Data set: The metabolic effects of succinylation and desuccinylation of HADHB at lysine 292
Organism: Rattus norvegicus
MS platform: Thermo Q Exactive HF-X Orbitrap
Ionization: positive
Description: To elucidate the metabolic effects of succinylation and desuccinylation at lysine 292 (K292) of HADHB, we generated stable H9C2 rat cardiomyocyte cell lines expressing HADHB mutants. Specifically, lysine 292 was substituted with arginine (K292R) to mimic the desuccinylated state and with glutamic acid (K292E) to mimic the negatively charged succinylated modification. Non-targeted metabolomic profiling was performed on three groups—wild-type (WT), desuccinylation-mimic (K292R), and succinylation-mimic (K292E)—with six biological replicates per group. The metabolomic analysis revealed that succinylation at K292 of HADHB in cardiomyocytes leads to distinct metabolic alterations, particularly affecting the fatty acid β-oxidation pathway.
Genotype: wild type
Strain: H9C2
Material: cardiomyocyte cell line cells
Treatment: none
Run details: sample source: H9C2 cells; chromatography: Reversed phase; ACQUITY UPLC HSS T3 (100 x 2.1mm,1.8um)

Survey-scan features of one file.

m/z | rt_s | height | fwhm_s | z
131.9745 | 96 | 1.2e6 | 16 | -
89.0796 | 96 | 1.1e6 | 16 | -
158.9862 | 96 | 1.0e6 | 13 | -
111.5224 | 96 | 9.7e5 | 9 | -
635.1413 | 96 | 9.3e5 | 9 | -
608.0886 | 96 | 8.9e5 | 11 | -
291.9068 | 96 | 8.8e5 | 16 | -
110.5221 | 96 | 2.0e6 | 20 | -
186.9949 | 96 | 1.7e6 | 19 | -
137.0962 | 96 | 9.3e5 | 12 | -
198.0039 | 97 | 3.3e6 | 65 | -
208.0053 | 97 | 2.5e6 | 58 | -
190.0499 | 97 | 1.3e6 | 18 | -
171.1007 | 97 | 1.0e6 | 19 | -
256.2635 | 97 | 1.0e6 | 16 | -
183.1010 | 97 | 8.7e5 | 12 | -
171.1379 | 98 | 1.6e6 | 19 | -
150.0576 | 98 | 1.6e6 | 4 | -
111.0920 | 98 | 1.1e6 | 18 | -
113.9639 | 99 | 4.3e6 | 77 | -
355.0699 | 99 | 1.6e6 | 25 | -
90.5265 | 99 | 9.3e6 | 67 | -
195.0056 | 99 | 3.0e6 | 61 | -
99.5317 | 99 | 2.4e6 | 4 | -
94.1040 | 99 | 1.8e6 | 9 | -
90.0918 | 99 | 1.6e6 | 27 | -
109.0227 | 99 | 1.5e6 | 21 | -
164.0737 | 100 | 6.1e6 | 15 | -
89.0602 | 100 | 2.1e6 | 29 | -
132.0960 | 100 | 9.5e5 | 4 | -
186.0343 | 101 | 8.2e6 | 94 | -
121.0780 | 101 | 4.4e6 | 7 | -
181.9929 | 101 | 2.1e6 | 6 | -
166.6521 | 101 | 2.0e6 | 4 | -
121.1014 | 101 | 1.4e6 | 9 | -
111.0442 | 101 | 1.3e6 | 26 | -
81.5212 | 102 | 6.0e6 | 28 | -
130.0865 | 102 | 3.5e6 | 50 | -
239.0916 | 102 | 2.0e6 | 4 | -
133.0973 | 102 | 1.7e6 | 21 | -
264.0539 | 102 | 1.5e6 | 7 | -
108.0449 | 102 | 1.2e6 | 25 | -
214.9876 | 102 | 4.6e6 | 25 | -
199.1690 | 102 | 3.6e6 | 107 | -
140.0021 | 102 | 2.8e6 | 84 | -
143.0339 | 102 | 1.8e6 | 28 | -
658.8903 | 102 | 1.7e6 | 8 | -
145.0499 | 103 | 7.7e6 | 125 | -
166.0598 | 103 | 6.0e6 | 6 | -
187.1442 | 103 | 4.7e6 | 19 | -
113.0601 | 103 | 2.6e6 | 30 | -
99.0808 | 103 | 2.3e6 | 34 | -
85.0652 | 103 | 1.9e6 | 10 | -
122.0875 | 104 | 7.1e6 | 9 | -
105.0703 | 104 | 4.9e6 | 13 | -
77.0393 | 104 | 4.6e6 | 5 | -
166.0555 | 104 | 3.7e6 | 10 | -
196.0040 | 104 | 2.5e6 | 34 | -
105.1107 | 104 | 2.4e6 | 14 | -
121.0650 | 105 | 7.8e6 | 12 | -
102.0468 | 105 | 7.5e6 | 11 | -
204.0865 | 105 | 4.7e6 | 10 | -
165.5292 | 105 | 4.4e6 | 7 | -
250.1281 | 105 | 4.4e6 | 9 | -
166.6457 | 105 | 4.3e6 | 6 | -
185.0488 | 105 | 4.2e6 | 10 | -
186.0758 | 105 | 3.1e6 | 10 | -
144.0657 | 105 | 2.9e6 | 46 | -
137.1324 | 105 | 2.6e6 | 64 | -
415.2081 | 105 | 2.6e6 | 5 | -
262.8077 | 105 | 2.5e6 | 13 | -
134.0270 | 105 | 2.5e6 | 10 | -
126.0550 | 105 | 2.2e6 | 5 | -
207.1130 | 105 | 3.7e6 | 11 | -
79.0549 | 105 | 3.6e6 | 10 | -
148.0755 | 105 | 3.4e6 | 10 | -
128.0710 | 105 | 2.5e6 | 134 | -
280.0271 | 105 | 2.4e6 | 13 | -
129.0914 | 105 | 2.3e6 | 39 | -
519.1377 | 105 | 2.0e6 | 52 | -
129.0546 | 105 | 2.0e6 | 48 | -
444.2383 | 105 | 1.5e6 | 4 | -
98.0606 | 105 | 1.4e6 | 39 | -
119.0736 | 106 | 8.4e6 | 10 | -
190.0864 | 106 | 5.2e6 | 7 | -
272.1103 | 106 | 3.5e6 | 10 | -
90.5074 | 106 | 3.1e6 | 9 | -
226.0240 | 106 | 2.8e6 | 12 | -
113.0351 | 106 | 2.7e6 | 64 | -
223.0641 | 106 | 2.6e6 | 65 | -
328.2114 | 106 | 2.5e6 | 13 | -
99.0446 | 106 | 2.3e6 | 63 | -
115.0392 | 106 | 2.2e6 | 15 | -
130.4922 | 106 | 2.2e6 | 10 | -
121.0785 | 107 | 6.6e6 | 6 | -
331.1640 | 107 | 6.1e6 | 8 | -
209.0919 | 107 | 5.8e6 | 10 | -
164.0422 | 107 | 2.4e6 | 48 | -
88.0221 | 107 | 2.1e6 | 4 | -
127.0502 | 107 | 1.8e6 | 18 | -
127.1118 | 107 | 2.2e6 | 24 | -
151.0969 | 107 | 1.8e6 | 19 | -
165.5242 | 108 | 1.4e6 | 5 | -
620.9343 | 109 | 6.3e6 | 55 | -
307.5848 | 109 | 3.3e6 | 4 | -
211.1072 | 109 | 2.7e6 | 5 | -
137.0712 | 109 | 1.5e6 | 4 | -
133.1057 | 109 | 1.4e6 | 25 | -
310.1296 | 110 | 6.2e6 | 10 | -
186.1181 | 110 | 2.6e6 | 25 | -
237.0864 | 110 | 2.5e6 | 6 | -
156.0768 | 110 | 2.3e6 | 22 | -
80.9484 | 110 | 1.4e6 | 19 | -
116.0531 | 110 | 1.2e6 | 11 | -
302.1442 | 110 | 1.7e6 | 23 | -
200.9964 | 110 | 1.6e6 | 14 | -
350.1203 | 110 | 1.5e6 | 5 | -
111.5224 | 110 | 1.4e6 | 7 | -
611.1829 | 110 | 1.1e6 | 7 | -
367.1498 | 111 | 3.1e6 | 7 | -
438.9004 | 111 | 1.9e6 | 5 | -
96.0423 | 111 | 1.2e6 | 22 | -
217.1802 | 111 | 1.1e6 | 22 | -
139.9824 | 111 | 1.0e6 | 18 | -
163.1242 | 111 | 1.0e6 | 5 | -
256.7891 | 112 | 5.8e6 | 10 | -
221.0925 | 112 | 2.4e6 | 11 | -
166.0648 | 112 | 2.1e6 | 6 | -
157.1223 | 112 | 1.5e6 | 16 | -
311.1316 | 112 | 1.2e6 | 8 | -
384.6793 | 112 | 1.2e6 | 10 | -
134.0449 | 112 | 1.0e6 | 18 | -
125.0599 | 112 | 8.5e5 | 22 | -
291.2523 | 113 | 3.3e6 | 163 | -
591.9814 | 113 | 3.2e6 | 58 | -
343.8654 | 113 | 3.1e6 | 10 | 3
177.1025 | 113 | 2.0e6 | 9 | -
369.3508 | 113 | 1.5e6 | 15 | -
450.0188 | 113 | 1.3e6 | 13 | -
147.1686 | 113 | 1.1e6 | 22 | -
222.1122 | 113 | 8.6e5 | 16 | -
155.0702 | 113 | 8.5e5 | 21 | -
247.2270 | 113 | 7.9e5 | 6 | -
224.0403 | 113 | 7.7e5 | 6 | -
253.9505 | 113 | 1.7e6 | 15 | -
218.9847 | 113 | 1.2e6 | 22 | -
371.1008 | 113 | 1.1e6 | 21 | -
658.8903 | 113 | 1.0e6 | 7 | -
138.0550 | 113 | 1.0e6 | 20 | -
97.0290 | 113 | 9.7e5 | 7 | -
348.9908 | 113 | 9.7e5 | 23 | -
100.0399 | 113 | 9.0e5 | 25 | -
112.0508 | 113 | 8.9e5 | 13 | -
174.9536 | 113 | 8.1e5 | 5 | -
223.0959 | 113 | 7.9e5 | 4 | -
88.0794 | 113 | 7.9e5 | 4 | -
84.0643 | 114 | 5.3e6 | 58 | -
304.1832 | 114 | 2.6e6 | 7 | 3
271.6676 | 114 | 2.2e6 | 7 | -
99.5126 | 114 | 1.9e6 | 12 | -
251.1608 | 114 | 1.4e6 | 11 | -
180.1177 | 114 | 1.1e6 | 8 | -
357.2604 | 114 | 1.0e6 | 24 | -
112.8959 | 114 | 9.9e5 | 21 | -
96.9224 | 115 | 9.9e5 | 22 | -
131.9743 | 115 | 8.4e5 | 6 | -
508.0048 | 116 | 6.2e6 | 46 | -
212.1183 | 116 | 2.1e6 | 9 | -
174.1128 | 116 | 1.5e6 | 8 | -
279.1341 | 116 | 1.2e6 | 10 | -
396.0907 | 116 | 5.0e6 | 13 | 1
175.0865 | 116 | 2.2e6 | 7 | -
257.1605 | 116 | 1.7e6 | 6 | -
181.9929 | 116 | 1.6e6 | 23 | -
117.0744 | 116 | 1.3e6 | 22 | -
151.0614 | 116 | 1.2e6 | 14 | -
158.0130 | 116 | 9.7e5 | 16 | -
135.0030 | 116 | 9.4e5 | 16 | -
236.9570 | 116 | 9.0e5 | 19 | -
310.1750 | 117 | 1.2e6 | 3 | -
253.1437 | 117 | 1.1e6 | 3 | -
168.0655 | 117 | 9.5e5 | 6 | -
139.4970 | 117 | 9.1e5 | 4 | -
137.0460 | 118 | 3.9e6 | 326 | -
126.0553 | 118 | 1.7e6 | 25 | -
355.0704 | 118 | 1.5e6 | 16 | -
208.6476 | 118 | 1.4e6 | 8 | -
171.1008 | 118 | 9.5e5 | 22 | -
110.0250 | 118 | 9.1e5 | 9 | -
597.2728 | 118 | 8.5e5 | 6 | -
137.0961 | 118 | 8.4e5 | 17 | -
256.0616 | 118 | 8.4e5 | 8 | -
257.4091 | 119 | 2.8e6 | 8 | -
140.0687 | 119 | 1.7e6 | 25 | -
169.1224 | 119 | 1.6e6 | 25 | -
478.7846 | 119 | 1.5e6 | 5 | -
251.0770 | 119 | 1.3e6 | 8 | -
202.9699 | 119 | 1.1e6 | 19 | -
127.1233 | 119 | 8.7e5 | 24 | -
195.1136 | 119 | 8.1e5 | 7 | -
146.1174 | 119 | 7.5e6 | 10 | -
174.1486 | 119 | 2.6e6 | 6 | -
405.8582 | 119 | 2.2e6 | 6 | 3
257.6609 | 119 | 2.1e6 | 5 | -
274.1628 | 119 | 1.9e6 | 5 | -
231.2070 | 119 | 1.4e6 | 6 | -
124.0590 | 119 | 1.0e6 | 20 | -
161.0188 | 119 | 9.2e5 | 13 | -
161.0961 | 119 | 9.1e5 | 9 | -
149.0962 | 119 | 7.8e5 | 16 | -
234.0799 | 120 | 6.7e6 | 14 | -
184.0971 | 120 | 6.4e6 | 8 | -
201.1600 | 120 | 4.8e6 | 5 | -
233.1587 | 120 | 1.9e6 | 8 | -
100.1126 | 120 | 1.5e6 | 8 | -
139.9879 | 120 | 1.4e6 | 25 | -
85.0290 | 120 | 1.3e6 | 25 | -
223.1077 | 120 | 1.2e6 | 8 | -
462.2122 | 120 | 1.2e6 | 8 | -
121.0285 | 120 | 1.1e6 | 23 | -
286.5064 | 120 | 1.1e6 | 11 | -
357.0975 | 120 | 1.0e6 | 12 | -
385.1980 | 120 | 9.6e5 | 4 | -
102.1115 | 120 | 8.6e5 | 15 | -
310.0144 | 120 | 8.5e5 | 5 | -
183.1010 | 120 | 8.2e5 | 10 | -
197.0789 | 120 | 8.1e5 | 14 | -
196.0969 | 121 | 9.5e6 | 6 | -
264.0812 | 121 | 3.5e6 | 8 | -
434.2217 | 121 | 3.3e6 | 5 | -
354.0781 | 121 | 2.9e6 | 9 | -
137.0599 | 121 | 2.9e6 | 8 | -
434.4728 | 121 | 2.2e6 | 5 | -
179.0700 | 121 | 1.5e6 | 5 | -
362.0597 | 121 | 1.4e6 | 8 | -
239.0908 | 121 | 1.3e6 | 18 | -
163.1411 | 121 | 8.5e5 | 6 | -
158.0813 | 121 | 7.7e5 | 13 | -
428.7500 | 122 | 4.3e6 | 4 | -
258.0744 | 122 | 3.0e6 | 9 | -
460.1935 | 122 | 2.8e6 | 5 | -
170.5623 | 122 | 1.8e6 | 11 | -
339.0562 | 122 | 1.3e6 | 6 | -
509.0077 | 122 | 1.3e6 | 15 | -
282.1191 | 122 | 1.3e6 | 5 | -
132.0657 | 122 | 1.2e6 | 24 | -
277.7723 | 122 | 1.1e6 | 8 | -
780.0279 | 122 | 1.0e6 | 7 | -
100.5105 | 122 | 7.8e5 | 13 | -
194.1177 | 122 | 6.3e6 | 11 | -
212.1497 | 122 | 2.6e6 | 5 | -
178.5489 | 122 | 2.5e6 | 9 | -
158.0354 | 122 | 2.4e6 | 8 | -
233.0786 | 122 | 1.8e6 | 8 | -
244.1040 | 122 | 1.1e6 | 8 | -
142.0863 | 122 | 8.5e5 | 21 | -
283.1222 | 122 | 8.4e5 | 8 | -
461.2113 | 123 | 5.8e6 | 8 | -
315.0633 | 123 | 1.1e6 | 8 | -
317.1140 | 123 | 8.9e5 | 12 | -
194.0380 | 124 | 1.9e6 | 6 | -
130.1593 | 124 | 8.2e5 | 8 | -
392.2099 | 125 | 1.9e6 | 4 | -
429.2403 | 125 | 1.5e6 | 4 | -
336.9484 | 125 | 1.3e6 | 8 | -
215.1756 | 125 | 1.3e6 | 4 | -
223.6341 | 125 | 1.2e6 | 6 | -
230.6419 | 125 | 1.1e6 | 5 | -
447.3459 | 125 | 8.1e5 | 10 | -
346.9638 | 125 | 8.0e5 | 7 | -
247.1289 | 125 | 2.4e6 | 13 | -
305.1822 | 125 | 1.4e6 | 4 | -
302.1964 | 125 | 1.2e6 | 5 | -
206.9919 | 126 | 9.2e5 | 19 | -
104.9929 | 127 | 8.5e6 | 36 | -
102.6173 | 127 | 4.3e6 | 32 | -
234.9570 | 127 | 2.4e6 | 26 | -
272.1031 | 127 | 1.6e6 | 4 | -
231.1700 | 127 | 9.1e5 | 9 | -
139.4970 | 127 | 8.6e5 | 7 | -
128.1434 | 128 | 3.5e6 | 38 | -
186.9955 | 128 | 2.3e6 | 34 | -
126.0220 | 128 | 1.8e6 | 70 | -
187.0949 | 128 | 1.3e6 | 9 | -
95.0444 | 128 | 9.1e5 | 14 | -
424.2075 | 128 | 8.3e5 | 7 | -
391.2319 | 128 | 3.1e6 | 5 | -
516.2283 | 129 | 8.0e6 | 6 | 2
274.0918 | 129 | 3.7e6 | 6 | -
292.1026 | 129 | 2.3e6 | 6 | -
578.3024 | 129 | 1.7e6 | 7 | -
354.5361 | 129 | 1.2e6 | 4 | -
233.1501 | 129 | 9.4e5 | 5 | -
392.1471 | 130 | 3.0e6 | 9 | -
203.1391 | 130 | 2.1e6 | 9 | -
740.3549 | 130 | 1.9e6 | 7 | -
255.1709 | 130 | 1.6e6 | 9 | -
610.1866 | 130 | 1.6e6 | 8 | -
187.0458 | 130 | 1.1e6 | 20 | -
443.5717 | 130 | 1.1e6 | 7 | -
247.2270 | 130 | 1.0e6 | 3 | -
197.4602 | 130 | 8.5e5 | 4 | -
684.1983 | 130 | 7.9e5 | 13 | -
95.0608 | 130 | 7.8e5 | 12 | -
115.0868 | 131 | 1.5e6 | 9 | -
425.9996 | 131 | 1.5e6 | 6 | -
177.0773 | 131 | 1.0e6 | 4 | -
152.9950 | 131 | 9.9e5 | 16 | -
80.0500 | 131 | 9.4e6 | 22 | -
419.7405 | 131 | 2.4e6 | 5 | -
223.0210 | 131 | 1.6e6 | 4 | -
251.0003 | 131 | 1.2e6 | 5 | -
346.5444 | 131 | 1.1e6 | 3 | -
274.1767 | 131 | 9.7e5 | 4 | -
105.0340 | 131 | 8.9e5 | 5 | -
118.0471 | 131 | 8.3e5 | 7 | -
329.0042 | 132 | 6.9e6 | 187 | -
81.5212 | 132 | 5.5e6 | 100 | -
154.1224 | 132 | 2.9e6 | 7 | -
279.6854 | 132 | 2.0e6 | 7 | -
112.0999 | 132 | 1.8e6 | 5 | -
426.2518 | 132 | 1.4e6 | 5 | -
96.0813 | 132 | 1.4e6 | 5 | -
119.0857 | 132 | 1.3e6 | 23 | -
111.0919 | 132 | 1.3e6 | 22 | -
143.0812 | 132 | 1.1e6 | 11 | -
121.1014 | 132 | 1.1e6 | 7 | -
111.0443 | 133 | 9.9e6 | 7 | -
229.1550 | 133 | 5.0e6 | 12 | -
265.1697 | 133 | 2.9e6 | 3 | -
169.1337 | 133 | 2.8e6 | 10 | -
258.6627 | 133 | 1.6e6 | 6 | -
123.0404 | 133 | 1.2e6 | 24 | -
201.0887 | 133 | 1.2e6 | 23 | -
254.0926 | 134 | 4.1e6 | 8 | -
105.0703 | 134 | 2.1e6 | 10 | -
297.0832 | 134 | 1.9e6 | 5 | -
144.0237 | 134 | 1.3e6 | 9 | -
147.0989 | 134 | 6.9e6 | 6 | -
419.2485 | 134 | 6.7e6 | 4 | -
121.0840 | 134 | 6.3e6 | 7 | -
233.6365 | 134 | 3.7e6 | 4 | -
146.0916 | 134 | 2.9e6 | 6 | -
162.1106 | 134 | 2.3e6 | 4 | -
164.1008 | 134 | 2.2e6 | 5 | -
120.0766 | 134 | 1.7e6 | 14 | -
94.0736 | 134 | 1.6e6 | 7 | -
94.1040 | 134 | 1.6e6 | 10 | -
231.1040 | 134 | 1.4e6 | 5 | -
136.1061 | 135 | 1.0e7 | 6 | -
149.0787 | 135 | 9.5e6 | 6 | -
173.0791 | 135 | 8.3e6 | 7 | -
149.1123 | 135 | 8.0e6 | 6 | -
174.0846 | 135 | 7.5e6 | 5 | -
123.0967 | 135 | 7.0e6 | 7 | -
270.1358 | 135 | 3.4e6 | 4 | -
367.1497 | 135 | 3.2e6 | 7 | -
208.1159 | 135 | 2.5e6 | 8 | -
95.0798 | 135 | 2.3e6 | 5 | -
136.1119 | 135 | 2.2e6 | 14 | -
190.0845 | 135 | 2.0e6 | 4 | -
243.0532 | 135 | 1.6e6 | 6 | -
130.0650 | 136 | 1.0e7 | 7 | -
91.0547 | 136 | 1.0e7 | 5 | -
137.1126 | 136 | 9.6e6 | 6 | -
117.0573 | 136 | 9.3e6 | 8 | -
142.0652 | 136 | 8.2e6 | 5 | -
157.0834 | 136 | 7.8e6 | 9 | -
115.0543 | 136 | 6.9e6 | 5 | -
249.0606 | 136 | 5.6e6 | 6 | -
189.0846 | 136 | 2.1e6 | 7 | -
85.5909 | 136 | 1.7e6 | 14 | -
160.0757 | 137 | 5.5e6 | 6 | -
299.1053 | 137 | 3.5e6 | 7 | -
117.0704 | 137 | 2.0e6 | 4 | -
262.1481 | 137 | 1.7e6 | 11 | -
376.5513 | 138 | 2.8e6 | 3 | -
401.2518 | 139 | 3.6e6 | 5 | -
519.1375 | 139 | 1.9e6 | 31 | -
106.0503 | 139 | 1.5e6 | 13 | -
191.0798 | 139 | 1.3e6 | 3 | -
187.0648 | 139 | 1.2e6 | 10 | -
142.0862 | 139 | 1.2e6 | 8 | -
610.1870 | 140 | 1.9e6 | 23 | -
350.7044 | 140 | 1.8e6 | 6 | -
369.3522 | 140 | 1.1e6 | 68 | -
484.7439 | 140 | 3.2e6 | 3 | -
529.2753 | 140 | 3.0e6 | 4 | -
231.1703 | 140 | 2.7e6 | 3 | -
529.0265 | 140 | 2.6e6 | 4 | 2
256.2638 | 140 | 9.7e5 | 28 | -
158.0813 | 140 | 9.2e5 | 11 | -
98.5126 | 141 | 9.3e6 | 141 | -
708.1087 | 141 | 9.1e6 | 4 | 2
112.0763 | 141 | 5.8e6 | 7 | -
410.1061 | 141 | 5.2e6 | 7 | -
241.0741 | 141 | 2.2e6 | 5 | -
234.0797 | 141 | 1.9e6 | 7 | -
152.0164 | 141 | 1.7e6 | 17 | -
213.9827 | 141 | 1.5e6 | 76 | -
